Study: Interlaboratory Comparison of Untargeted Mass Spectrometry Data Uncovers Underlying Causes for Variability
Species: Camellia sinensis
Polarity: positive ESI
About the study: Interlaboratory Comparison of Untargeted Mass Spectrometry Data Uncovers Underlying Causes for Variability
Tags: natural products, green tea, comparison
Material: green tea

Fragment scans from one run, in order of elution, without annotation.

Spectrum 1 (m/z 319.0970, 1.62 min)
151.0399 = 100
139.0405 = 90
301.0696 = 34
163.0391 = 28
181.0489 = 24
162.9766 = 22
269.0476 = 20
259.0598 = 18
240.9324 = 16
231.0647 = 13
193.0476 = 12
199.9287 = 12
287.0540 = 11
153.0562 = 11
152.0420 = 11
179.0340 = 9
169.0507 = 9
189.0511 = 8
303.0529 = 7
233.0867 = 7
226.9216 = 6
150.9514 = 6
195.0657 = 6
164.9303 = 6
215.0336 = 6
140.0423 = 5
255.0674 = 5
97.0287 = 5
261.0718 = 5
185.0626 = 4
305.0547 = 4

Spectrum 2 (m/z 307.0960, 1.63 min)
230.9173 = 100
139.0399 = 87
243.1711 = 23
215.1394 = 12
163.0401 = 10
200.9080 = 8
232.9140 = 8
212.9100 = 7
84.0816 = 7
140.0433 = 7
228.9232 = 6
181.0512 = 6
231.9210 = 4
151.0396 = 4

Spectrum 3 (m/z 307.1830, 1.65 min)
230.9174 = 100
139.0398 = 65
243.1694 = 52
215.1393 = 30
84.0816 = 13
200.9074 = 7
212.9078 = 7
163.0400 = 7
228.9218 = 7
232.9132 = 6
181.0500 = 6
244.1781 = 6
140.0431 = 6
151.0401 = 5
231.9189 = 5
244.1664 = 5
262.1090 = 4
216.1466 = 4

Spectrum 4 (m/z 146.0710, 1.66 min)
118.0660 = 100
91.0540 = 11
119.0692 = 9
134.9198 = 9
114.9864 = 8
105.9814 = 6

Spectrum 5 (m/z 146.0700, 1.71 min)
134.9203 = 100
114.9873 = 92
105.9792 = 42
123.9917 = 32
116.9106 = 25
118.0660 = 24
79.0215 = 22
62.0185 = 18
108.0178 = 15
96.9625 = 12
115.9850 = 10
119.0506 = 9
105.9535 = 9
112.9556 = 8
124.9902 = 8
106.9783 = 8
107.0013 = 7
91.0558 = 6
119.9274 = 6
70.9574 = 6
89.9397 = 5
136.9186 = 5
113.9855 = 5
81.0159 = 4
135.9172 = 4
99.0184 = 4
132.9239 = 4

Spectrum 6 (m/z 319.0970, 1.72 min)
151.0398 = 100
139.0396 = 97
305.0670 = 35
301.0701 = 17
163.0404 = 15
259.0587 = 13
181.0521 = 12
153.0206 = 12
162.9743 = 11
193.0504 = 10
169.0497 = 10
275.0562 = 8
155.0328 = 8
152.0424 = 8
240.9342 = 8
233.0791 = 7
155.0417 = 7
269.0464 = 7
153.0498 = 6
303.0549 = 6
189.0574 = 6
287.0550 = 6
223.0568 = 5
199.9313 = 5
127.0402 = 5
231.0641 = 5
224.9756 = 5
140.0431 = 5
247.0578 = 5
153.9434 = 4
125.0236 = 4

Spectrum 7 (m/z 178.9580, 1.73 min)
97.9694 = 100
107.0017 = 100
139.0002 = 84
116.0055 = 67
97.9944 = 44
134.9557 = 43
141.9599 = 36
76.9977 = 22
120.9904 = 20
124.0492 = 20
98.9929 = 15
86.0030 = 13
98.9620 = 13
117.0038 = 13
163.0355 = 12
137.0029 = 11
107.9992 = 11
113.9639 = 10
95.9761 = 9
163.0462 = 9
100.9593 = 8
135.0450 = 7
90.9808 = 7
145.0283 = 6
107.0476 = 6
110.9811 = 6
175.9133 = 5
93.9769 = 5
136.9527 = 5
100.9390 = 4
109.0014 = 4
140.9420 = 4
123.0446 = 4
67.9907 = 4
139.9626 = 4

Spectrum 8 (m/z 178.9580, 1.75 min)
124.0514 = 100
107.0005 = 47
139.0014 = 46
97.9690 = 39
116.0060 = 37
134.9573 = 22
97.9936 = 22
141.9595 = 17
120.9900 = 13
86.0037 = 13
125.0553 = 8
107.9983 = 8
98.9620 = 7
99.9889 = 6
96.0560 = 6
98.9936 = 5
76.9985 = 5
84.9602 = 5
140.9956 = 5
108.9949 = 5
107.0490 = 4
100.9335 = 4

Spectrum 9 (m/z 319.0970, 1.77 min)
151.0395 = 100
139.0395 = 47
163.0397 = 24
181.0504 = 17
169.0506 = 14
301.0699 = 14
233.0820 = 11
259.0601 = 11
193.0520 = 9
152.0427 = 8
189.0556 = 8
153.0189 = 7
162.9741 = 7
153.0552 = 7
275.0516 = 7
231.0671 = 6
133.0217 = 4
287.0580 = 4
164.0417 = 4
240.9363 = 4

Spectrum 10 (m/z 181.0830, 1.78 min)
124.0510 = 100
97.9691 = 85
141.9592 = 38
139.0010 = 16
98.9625 = 10
120.9900 = 9
125.0534 = 7
96.0554 = 7
113.9639 = 7
84.9600 = 6
123.0093 = 6
100.9336 = 6
165.0205 = 6
163.0352 = 6
95.9752 = 5
79.0225 = 5
101.9489 = 4
114.9860 = 4

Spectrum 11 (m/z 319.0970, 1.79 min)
139.0398 = 100
151.0392 = 97
181.0497 = 43
301.0735 = 27
163.0388 = 24
259.0626 = 22
193.0522 = 18
269.0481 = 18
287.0550 = 14
175.0362 = 14
150.9513 = 13
169.0517 = 12
240.9336 = 12
153.0187 = 12
153.0543 = 11
162.9741 = 11
179.0357 = 10
233.0845 = 10
199.9317 = 8
277.0685 = 8
189.0528 = 8
164.9325 = 7
275.0528 = 7
163.0533 = 7
303.0505 = 7
273.0739 = 7
152.0506 = 6
165.0546 = 6
255.0660 = 5
233.0687 = 5
302.1085 = 5
231.0658 = 5
121.0273 = 5
140.0433 = 5
241.0508 = 5
176.0435 = 5

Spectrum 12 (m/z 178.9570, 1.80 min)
97.9689 = 100
116.0064 = 86
107.0003 = 85
139.0004 = 73
141.9605 = 38
134.9566 = 33
97.9945 = 29
98.9619 = 22
76.9986 = 21
120.9913 = 19
86.0038 = 17
108.9966 = 14
124.0501 = 13
107.9987 = 12
117.0014 = 12
84.9584 = 9
163.0408 = 9
113.9644 = 8
140.9937 = 8
95.9747 = 8
165.0172 = 7
137.0014 = 6
109.9864 = 6
100.9315 = 6
78.9952 = 5
123.9782 = 5
99.9879 = 5
100.9378 = 5
151.0362 = 5
79.0215 = 4
90.9800 = 4
61.0108 = 4
135.0433 = 4
67.9923 = 4

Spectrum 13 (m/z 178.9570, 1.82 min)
97.9695 = 100
116.0064 = 92
139.0012 = 92
107.0009 = 88
97.9953 = 44
141.9580 = 44
134.9578 = 42
120.9906 = 37
86.0041 = 26
98.9622 = 21
140.9975 = 18
95.9744 = 17
107.9957 = 13
79.0224 = 13
163.0397 = 13
108.9963 = 13
165.0215 = 12
76.9994 = 11
98.9954 = 10
84.9601 = 10
135.0403 = 9
117.0037 = 9
123.0441 = 8
124.0530 = 8
113.9614 = 7
67.0563 = 6
90.9781 = 6
118.9680 = 6
77.9959 = 5
95.0511 = 5
105.9675 = 5
137.0050 = 5
137.9677 = 5
141.0167 = 5
139.9906 = 5
85.0282 = 5

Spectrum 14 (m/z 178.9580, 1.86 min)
97.9697 = 100
139.0012 = 58
107.0011 = 58
134.9575 = 45
141.9582 = 44
116.0051 = 39
120.9910 = 19
97.9955 = 14
123.0436 = 11
98.9598 = 10
165.0196 = 8
163.0397 = 8
108.9962 = 8
113.9657 = 7
86.0058 = 7
100.9325 = 7
76.9990 = 6
139.9640 = 6
100.9567 = 6
133.0289 = 6
61.0119 = 6
121.0665 = 5
84.9582 = 5
95.9746 = 5
153.0503 = 4

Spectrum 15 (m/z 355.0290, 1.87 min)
337.0008 = 100
338.0036 = 15
288.9767 = 9
216.9781 = 8
260.9847 = 7
234.9692 = 7
339.0034 = 6
233.9610 = 4
335.9945 = 4
209.9603 = 4

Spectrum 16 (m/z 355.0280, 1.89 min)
337.0008 = 100
139.0404 = 97
317.9796 = 63
164.9696 = 58
134.9548 = 47
234.9673 = 30
275.9214 = 29
288.9810 = 27
163.0414 = 27
260.9791 = 27
278.9988 = 27
278.8617 = 25
338.0007 = 19
140.0456 = 18
313.9828 = 18
315.0015 = 18
216.9802 = 17
103.0760 = 16
150.9540 = 15
252.9818 = 14
201.0037 = 14
314.9871 = 13
164.9595 = 13
334.9988 = 13
315.9718 = 13
272.9868 = 12
247.9664 = 12
289.0686 = 12
333.0058 = 11
337.0257 = 11
312.9797 = 11
235.9689 = 11
339.2687 = 10
254.8699 = 10
152.9420 = 10
284.9917 = 10

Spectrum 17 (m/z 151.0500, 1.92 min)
123.0450 = 100
133.0291 = 43
113.9644 = 35
72.9376 = 18
107.0506 = 8
135.0440 = 8
125.0611 = 8
95.0486 = 7
124.0482 = 6
134.0328 = 6
111.9702 = 4

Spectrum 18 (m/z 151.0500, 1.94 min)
123.0447 = 100
113.9644 = 66
133.0301 = 60
72.9381 = 37
135.0434 = 9
125.0587 = 9
124.0481 = 8
107.0481 = 6
95.0500 = 6
134.0318 = 5
77.0383 = 5
111.9691 = 5
105.0356 = 5
70.9432 = 4

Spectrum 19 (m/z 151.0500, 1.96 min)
113.9647 = 100
72.9373 = 50
123.0443 = 50
133.0297 = 18
111.9692 = 10
132.9424 = 7
102.9322 = 6
135.9253 = 6
95.0492 = 5
105.0343 = 5
125.0612 = 4

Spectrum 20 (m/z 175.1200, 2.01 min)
107.0002 = 100
116.0065 = 76
97.9954 = 47
134.9561 = 28
158.0817 = 22
86.0040 = 19
137.0011 = 17
84.0455 = 9
117.0054 = 7
147.0426 = 6
118.0839 = 6
116.0708 = 6
76.9996 = 5
79.0209 = 5
159.0465 = 5
129.1019 = 5
116.9785 = 5
133.0305 = 5
107.9976 = 5
67.9918 = 4
98.9977 = 4
130.0502 = 4

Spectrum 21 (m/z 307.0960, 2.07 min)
139.0401 = 100
230.9174 = 11
181.0508 = 11
163.0403 = 9
140.0428 = 8
151.0399 = 6

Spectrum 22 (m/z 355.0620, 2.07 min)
137.0620 = 100
315.9756 = 31
139.0419 = 19
163.0756 = 18
278.8698 = 15
163.0380 = 11
181.0841 = 10
298.9908 = 10
254.8209 = 9
278.9849 = 9
329.0306 = 9
153.1292 = 8
277.0224 = 8
285.0392 = 8
199.9318 = 8
300.9944 = 7
331.0008 = 7
340.1188 = 7
316.9806 = 7
279.9788 = 6
313.0341 = 6
181.0532 = 6
191.1475 = 6
191.0342 = 6
210.9752 = 6
150.9543 = 6
323.1348 = 6
315.0089 = 6
247.0584 = 6
138.0640 = 6
219.0252 = 6
250.8859 = 5
285.0092 = 5
81.0740 = 5
133.0885 = 5
158.0788 = 5

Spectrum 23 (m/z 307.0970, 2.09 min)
139.0400 = 100
230.9182 = 16
181.0497 = 11
163.0399 = 10
140.0436 = 9
151.0397 = 6
169.0501 = 5
223.0622 = 4

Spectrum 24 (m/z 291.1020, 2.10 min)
139.0402 = 100
123.0450 = 43
165.0557 = 21
147.0451 = 16
207.0656 = 15
140.0435 = 7

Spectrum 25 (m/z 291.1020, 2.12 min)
139.0403 = 100
123.0449 = 42
165.0556 = 20
147.0446 = 14
207.0654 = 12
140.0435 = 8
214.9465 = 7
153.0206 = 6
163.0402 = 4
233.0447 = 4
124.0479 = 4
275.0562 = 4

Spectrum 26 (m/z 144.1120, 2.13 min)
112.0765 = 100
114.9875 = 56
84.0817 = 38
119.0506 = 34
134.9211 = 33
84.0448 = 23
79.0228 = 18
105.9831 = 16
91.0543 = 16
71.0501 = 15
123.9937 = 14
103.9560 = 13
102.0142 = 11
113.0809 = 10
116.9104 = 8
62.0185 = 7
115.9841 = 6
127.0554 = 4
105.9552 = 4
99.0451 = 4

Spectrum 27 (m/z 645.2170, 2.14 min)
175.1086 = 100
319.0819 = 19
471.0924 = 19
176.1114 = 8
301.0709 = 6
158.0820 = 5
472.0963 = 5

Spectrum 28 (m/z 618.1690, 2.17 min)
301.0700 = 100
471.0927 = 81
319.0827 = 58
472.0925 = 24
163.0382 = 23
302.0760 = 23
195.0872 = 17
151.0360 = 12
473.1016 = 9
320.0919 = 8
151.0456 = 8
139.0407 = 8
320.0753 = 6
306.9932 = 6
321.0644 = 5
148.0596 = 5
273.0753 = 5
196.0877 = 5
175.1087 = 4
153.0221 = 4

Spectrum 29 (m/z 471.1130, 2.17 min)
432.0359 = 100
279.0400 = 37
433.0431 = 37
311.0565 = 34
175.1079 = 32
401.0147 = 20
301.0662 = 18
310.0482 = 17
153.0195 = 15
139.0399 = 14
163.0402 = 12
151.0377 = 12
319.0736 = 12
165.0549 = 11
319.0902 = 10
195.0906 = 8
432.9995 = 7
431.0372 = 6
303.0546 = 6
305.0534 = 5
434.0506 = 5
123.0434 = 5
280.0450 = 5
289.0768 = 5
237.0238 = 4
433.9978 = 4

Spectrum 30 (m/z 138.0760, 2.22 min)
110.0720 = 100
83.0610 = 30
123.0436 = 22
69.0459 = 15
98.9623 = 11
111.0556 = 11
109.0403 = 9
86.0038 = 7
111.0733 = 7
111.0445 = 6
100.9577 = 4
76.9995 = 4
106.9987 = 4

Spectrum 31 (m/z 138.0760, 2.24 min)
110.0722 = 100
98.9614 = 51
83.0603 = 27
111.0462 = 21
98.9842 = 21
123.0450 = 20
69.0463 = 18
76.9978 = 17
86.0044 = 17
106.9994 = 17
121.0295 = 16
100.9577 = 15
109.0400 = 13
116.0062 = 11
79.0228 = 8
122.0603 = 7
80.9753 = 5
111.0742 = 5
97.0384 = 4
83.0514 = 4
123.0370 = 4

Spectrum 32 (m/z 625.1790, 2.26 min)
319.0816 = 100
289.0706 = 44
139.0393 = 26
307.0806 = 20
320.0846 = 19
301.0716 = 17
151.0394 = 16
457.1128 = 15
439.1026 = 10
290.0744 = 8
302.0732 = 4

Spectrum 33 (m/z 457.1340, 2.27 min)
289.0703 = 100
139.0395 = 67
325.0377 = 58
151.0402 = 34
307.0247 = 27
301.0693 = 18
290.0742 = 18
326.0408 = 14
439.1027 = 8
216.9836 = 7
147.0433 = 7
153.0180 = 7
91.0535 = 5
309.0642 = 5
327.0443 = 5
307.0804 = 5
327.0847 = 4

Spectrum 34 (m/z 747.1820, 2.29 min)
287.0558 = 100
425.0864 = 73
443.0987 = 67
305.0670 = 64
127.0393 = 52
317.0663 = 46
275.0560 = 46
123.0443 = 38
263.0558 = 30
579.1118 = 27
409.0919 = 26
299.0553 = 26
179.0340 = 24
139.0391 = 21
426.0904 = 20
273.0769 = 18
444.1009 = 18
288.0602 = 17
318.0704 = 12
151.0410 = 11
306.0685 = 10
451.1025 = 8
580.1136 = 7
276.0590 = 7
455.0969 = 7
291.0881 = 7
289.0663 = 6
410.0938 = 6
277.0697 = 6
391.0810 = 6
153.0191 = 5
409.1707 = 5
427.0952 = 5
274.0804 = 5
155.0348 = 5
559.1256 = 5

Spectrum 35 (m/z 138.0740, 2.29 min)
98.9625 = 100
110.0726 = 97
107.0007 = 34
116.0051 = 33
98.9838 = 30
86.0037 = 30
83.0611 = 27
123.0424 = 26
111.0463 = 21
69.0451 = 20
76.9998 = 19
121.0278 = 18
93.0353 = 18
100.9564 = 16
97.0646 = 14
97.9964 = 13
65.0396 = 11
79.0217 = 11
122.0401 = 9
57.9361 = 9
111.0585 = 8
109.0400 = 7
83.0511 = 7
58.9884 = 7
122.0297 = 7
111.0755 = 7
107.9983 = 6
98.9920 = 6
107.0143 = 6
118.0106 = 6
97.0273 = 5
108.9641 = 5
67.0559 = 5
55.0208 = 5
88.0050 = 4
96.9617 = 4

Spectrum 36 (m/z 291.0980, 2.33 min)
139.0399 = 100
123.0444 = 38
165.0560 = 21
147.0450 = 15
207.0652 = 13
140.0426 = 7
214.9462 = 6
231.0662 = 5
124.0456 = 5
181.0471 = 4

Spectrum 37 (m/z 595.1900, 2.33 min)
457.1123 = 100
433.1129 = 45
559.1416 = 40
577.1567 = 38
439.1019 = 37
541.1330 = 34
475.1207 = 34
409.0939 = 34
427.1018 = 34
379.0821 = 32
523.1226 = 27
481.1110 = 26
499.1235 = 25
458.1183 = 22
529.1364 = 20
313.0735 = 19
511.1236 = 19
415.1002 = 19
355.0822 = 18
542.1392 = 16
578.1603 = 16
421.0916 = 13
337.0679 = 11
325.0706 = 10
560.1452 = 10
482.1187 = 10
512.1219 = 9
147.0443 = 9
500.1249 = 8
367.0835 = 7
380.0877 = 7
257.0759 = 7
386.9751 = 7
403.0834 = 7
440.1060 = 7
367.9540 = 7

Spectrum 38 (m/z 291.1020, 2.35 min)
139.0399 = 100
123.0449 = 45
165.0555 = 21
147.0448 = 17
207.0657 = 15
140.0430 = 9

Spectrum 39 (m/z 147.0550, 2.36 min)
119.0500 = 100
91.0548 = 40
120.0531 = 10
123.0448 = 5
114.9861 = 4

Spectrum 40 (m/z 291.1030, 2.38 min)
139.0402 = 100
123.0451 = 44
165.0556 = 21
147.0450 = 16
207.0659 = 15
140.0432 = 8
139.0751 = 5
